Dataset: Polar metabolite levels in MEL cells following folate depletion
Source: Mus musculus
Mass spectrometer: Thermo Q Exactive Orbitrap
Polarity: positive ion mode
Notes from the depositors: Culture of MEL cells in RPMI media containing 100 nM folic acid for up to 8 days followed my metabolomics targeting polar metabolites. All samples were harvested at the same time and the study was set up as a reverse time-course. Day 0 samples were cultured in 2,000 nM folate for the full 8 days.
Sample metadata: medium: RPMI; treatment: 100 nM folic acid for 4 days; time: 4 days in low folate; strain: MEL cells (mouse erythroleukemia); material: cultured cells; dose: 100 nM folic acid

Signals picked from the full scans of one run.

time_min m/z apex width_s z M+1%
2.30 212.149 2.1e6 16 1 12
2.35 195.123 2.4e7 16 1 8
2.37 240.180 4.4e6 16 - -
2.42 114.091 1.7e6 15 1 8
2.47 333.334 8.5e5 45 - -
2.52 332.331 3.5e6 47 - -
2.52 181.026 9.1e5 12 - -
2.54 226.084 9.8e5 12 1 9
2.57 168.123 3.2e6 7 - -
2.69 151.096 1.5e7 13 1 7
2.69 168.123 5.6e6 9 1 7
2.69 196.154 3.0e6 13 1 9
2.69 170.045 1.4e6 19 - -
2.74 251.123 2.6e6 20 - -
2.76 188.055 1.1e6 22 - -
2.79 298.096 3.6e6 18 - -
2.81 130.086 3.3e6 19 1 5
2.83 280.175 1.5e6 41 - -
2.96 202.180 2.1e6 23 1 12
3.03 187.054 1.4e6 19 - -
3.05 123.055 3.3e7 10 1 7
3.15 170.092 3.0e6 16 1 8
3.15 268.175 1.1e6 14 1 11
3.23 355.063 2.2e6 16 1 20
3.37 142.620 1.3e6 6 - -
3.59 170.081 2.2e7 7 - -
3.64 338.341 1.8e6 188 1 26
3.64 232.154 1.3e6 20 1 12
3.64 137.046 8.6e5 18 - -
3.67 170.081 2.8e7 7 1 9
3.67 152.071 1.4e6 15 1 8
3.69 118.123 9.4e5 16 1 7
3.71 168.066 2.1e6 7 - -
3.74 271.074 1.9e6 24 1 12
3.84 168.066 2.5e6 7 1 10
3.86 150.112 1.2e6 23 1 7
4.47 136.062 1.1e6 77 1 7
4.47 134.027 1.1e6 25 1 6
4.52 220.118 2.5e7 42 1 10
4.52 245.095 2.7e6 39 1 12
4.52 242.100 8.5e5 42 1 10
4.54 281.099 1.0e6 23 1 12
4.54 290.153 8.2e5 39 - -
4.64 166.072 8.9e5 28 - -
4.66 117.085 2.3e7 17 - -
4.69 233.163 1.5e6 13 1 7
4.74 241.154 4.5e6 26 1 14
4.74 215.139 2.1e6 29 1 11
4.81 229.154 9.3e5 23 - -
4.88 166.086 2.8e7 19 1 10
4.88 120.081 7.9e6 16 1 9
4.88 172.106 3.4e6 12 1 4
4.88 175.110 3.2e6 19 - -
4.88 115.123 1.4e6 10 - -
4.88 143.081 1.1e6 9 1 8
4.88 126.101 8.7e5 17 - -
4.91 176.113 4.2e7 19 - -
4.91 129.105 8.8e6 17 - -
5.27 112.051 1.9e6 19 1 5
5.29 142.063 1.4e6 19 - -
5.29 137.046 8.5e5 17 - -
5.32 132.102 6.2e6 6 - -
5.32 383.399 8.8e5 57 - -
5.51 162.076 1.9e6 6 - -
5.54 132.102 3.3e7 12 1 7
5.54 139.119 2.0e7 12 - -
5.54 138.116 8.6e5 19 - -
5.61 88.076 1.0e6 283 - -
5.63 74.096 2.1e6 56 - -
5.66 162.076 1.8e7 6 - -
5.66 259.103 1.6e6 16 1 11
5.66 115.123 1.4e6 51 - -
5.73 127.061 3.1e6 6 - -
5.78 204.123 2.1e6 22 1 11
5.78 130.050 1.7e6 10 - -
5.85 162.076 4.5e7 7 1 7
5.85 115.123 1.3e6 4 - -
5.90 130.159 2.3e6 33 1 8
5.92 112.051 5.2e6 13 1 5
5.92 223.094 8.7e5 11 1 10
5.94 127.061 1.2e7 19 1 5
5.94 115.123 1.3e6 6 - -
5.97 163.079 3.9e6 7 1 13
5.97 116.071 1.7e6 24 1 7
5.97 145.050 1.7e6 24 1 7
5.99 86.096 7.3e6 13 - -
5.99 74.096 2.2e6 7 - -
6.01 132.102 3.3e7 17 1 6
6.01 130.050 3.0e6 17 - -
6.01 92.110 1.2e6 19 - -
6.13 156.072 2.7e6 6 - -
6.16 74.096 1.9e6 9 - -
6.23 156.072 6.8e6 6 - -
6.28 138.049 1.8e6 6 - -
6.30 74.096 2.0e6 9 - -
6.33 205.097 3.6e6 20 1 11
6.33 192.050 1.4e6 30 1 7
6.33 216.134 1.3e6 22 - -
6.35 188.071 1.7e6 20 - -
6.40 133.032 9.4e5 23 - -
6.42 150.058 1.3e7 23 1 5
6.42 156.072 1.2e7 20 - -
6.42 138.049 2.2e6 14 - -
6.49 282.119 1.2e6 17 1 13
6.57 186.076 2.0e6 20 1 8
6.57 244.079 1.9e6 19 1 10
6.59 267.155 6.7e6 17 1 11
6.59 204.087 6.5e6 20 1 9
6.59 222.097 5.0e6 20 1 8
6.71 224.113 4.0e6 19 1 8
6.86 152.057 3.4e6 15 1 6
6.88 115.123 1.7e6 39 - -
6.88 184.181 1.5e6 252 1 11
6.91 158.165 8.2e5 380 - -
7.07 74.096 2.5e6 55 - -
7.14 146.165 2.1e6 27 1 8
7.14 165.051 2.0e6 31 1 4
7.14 219.097 9.7e5 13 1 9
7.14 124.024 8.4e5 32 1 4
7.18 130.050 1.9e6 9 - -
7.22 205.118 2.2e6 12 1 8
7.22 189.087 2.2e6 9 - -
7.26 352.123 4.2e6 7 1 12
7.26 187.108 3.6e6 9 1 8
7.26 205.082 1.8e6 9 - -
7.26 190.107 1.6e6 9 1 8
7.26 244.080 1.5e6 14 1 10
7.26 70.065 1.4e6 7 - -
7.26 194.048 1.3e6 11 - -
7.26 139.050 1.1e6 11 - -
7.30 118.086 1.2e7 41 1 6
7.30 124.100 8.1e6 11 - -
7.30 171.113 2.1e6 404 - -
7.30 139.123 2.0e6 411 - -
7.30 115.123 1.5e6 37 - -
7.30 244.094 1.2e6 11 - -
7.30 157.134 1.2e6 338 1 8
7.30 77.091 1.1e6 11 - -
7.30 144.982 9.5e5 119 - -
7.34 166.072 1.8e6 18 - -
7.34 116.065 1.7e6 14 - -
7.34 159.149 1.1e6 340 1 10
7.37 122.084 5.5e7 9 - -
7.37 240.109 1.3e6 18 - -
7.37 175.071 1.1e6 11 - -
7.37 111.092 1.1e6 420 - -
7.41 75.076 1.2e6 18 - -
7.45 116.071 4.8e8 18 1 0
7.45 117.074 3.0e7 18 1 2
7.45 70.065 9.1e6 18 1 5
7.45 121.081 1.9e6 18 - -
7.45 231.134 1.5e6 14 - -
7.49 241.154 6.8e6 18 1 12
7.49 116.075 3.0e6 16 1 16
7.49 337.160 1.5e6 21 1 15
7.49 116.076 1.4e6 16 - -
7.49 152.047 1.2e6 224 - -
7.49 786.163 1.0e6 16 1 34
7.53 189.123 1.0e6 14 - -
7.64 165.055 4.7e6 9 1 9
7.68 182.081 3.0e7 14 1 10
7.68 192.108 1.7e7 16 - -
7.68 136.076 2.7e6 14 1 12
7.68 174.085 2.0e6 16 - -
7.68 145.100 1.6e6 11 - -
7.68 229.154 1.6e6 18 1 12
7.68 191.105 1.1e6 14 - -
7.68 188.101 1.1e6 16 - -
7.68 123.044 1.0e6 14 - -
7.72 206.102 4.5e6 16 1 8
7.72 122.081 1.9e6 14 - -
7.76 146.081 1.1e6 14 - -
7.83 162.112 8.9e6 9 - -
7.95 810.132 2.2e6 14 1 30
8.06 385.129 8.5e5 13 1 17
8.08 264.108 4.9e6 13 1 10
8.10 252.108 1.1e6 12 1 9
8.10 170.129 8.3e5 32 1 9
8.22 173.092 4.2e6 16 1 8
8.22 244.129 8.3e5 16 1 10
8.26 166.053 1.5e6 14 1 6
8.33 306.129 1.3e6 15 1 10
8.35 279.118 5.3e6 13 1 11
8.39 344.091 1.9e6 12 1 15
8.41 213.016 1.4e6 12 1 7
8.45 247.057 1.3e7 12 1 6
8.45 269.039 1.4e6 9 1 5
8.45 292.115 8.5e5 9 1 12
8.53 201.016 1.5e6 14 - -
8.56 237.108 6.9e6 14 1 7
8.56 247.140 2.8e6 14 1 9
8.56 74.096 2.4e6 81 - -
8.56 383.399 1.1e6 20 1 27
8.60 212.095 1.9e7 25 1 7
8.60 254.069 1.1e7 16 1 8
8.60 238.092 2.8e6 11 1 8
8.60 255.118 2.7e6 9 1 8
8.60 253.103 1.6e6 9 1 9
8.60 232.043 1.2e6 14 - -
8.64 209.077 1.6e6 20 1 8
